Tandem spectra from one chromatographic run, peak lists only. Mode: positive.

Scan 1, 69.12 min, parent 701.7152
683.827:100 665.790:11 365.360:9 682.830:8 645.760:8 477.514:8 309.284:7 449.489:7 421.476:7 337.373:7 379.435:7 463.496:7 491.568:7 393.409:7 643.757:7 407.451:7 575.710:6 655.853:6

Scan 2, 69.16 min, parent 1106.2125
553.609:100 554.612:51 552.606:51

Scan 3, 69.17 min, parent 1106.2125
553.712:100 554.675:51 552.731:51

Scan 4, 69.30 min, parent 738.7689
720.744:100 607.782:36 721.751:29 703.846:19 673.862:18 378.369:18 680.768:14 685.840:13 655.887:12 597.605:9 606.831:8 650.843:7 678.722:7 682.749:7 702.717:7 675.927:6 439.479:6 710.577:6

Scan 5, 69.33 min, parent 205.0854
149.076:100 187.226:34 177.175:21 188.178:13 121.146:12 163.201:10 111.138:7 162.186:4 163.945:4

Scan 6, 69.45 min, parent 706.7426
671.815:100 689.819:31 688.835:18 653.802:11

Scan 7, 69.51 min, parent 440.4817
356.420:100 300.329:94 328.379:86 338.403:22 384.450:21 282.322:11 394.479:5 286.320:5 408.468:5 370.432:4

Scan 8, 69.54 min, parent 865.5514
491.593:100 848.632:15 848.004:15 340.035:13 806.804:11 490.790:7 847.056:7 552.748:5

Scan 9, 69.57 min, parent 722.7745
705.857:100 705.034:52 687.853:48 669.865:15 647.770:11 703.974:8 664.735:5 662.801:4

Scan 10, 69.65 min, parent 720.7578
184.073:100 702.747:7

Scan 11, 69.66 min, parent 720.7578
703.833:100 702.943:37 685.864:28 701.977:11 579.666:5 367.395:5 184.104:5 465.506:5 311.372:5 684.903:4 451.421:4

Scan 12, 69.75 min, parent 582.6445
582.637:100 563.990:51 325.667:5 353.698:4 352.683:2 564.959:2

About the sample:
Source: Homo sapiens
Instrument: LTQ Orbitrap Velos
Method: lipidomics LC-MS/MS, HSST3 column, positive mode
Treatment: mock infection (control)
Time: 12 h
Material: primary lung fibroblasts
Dataset: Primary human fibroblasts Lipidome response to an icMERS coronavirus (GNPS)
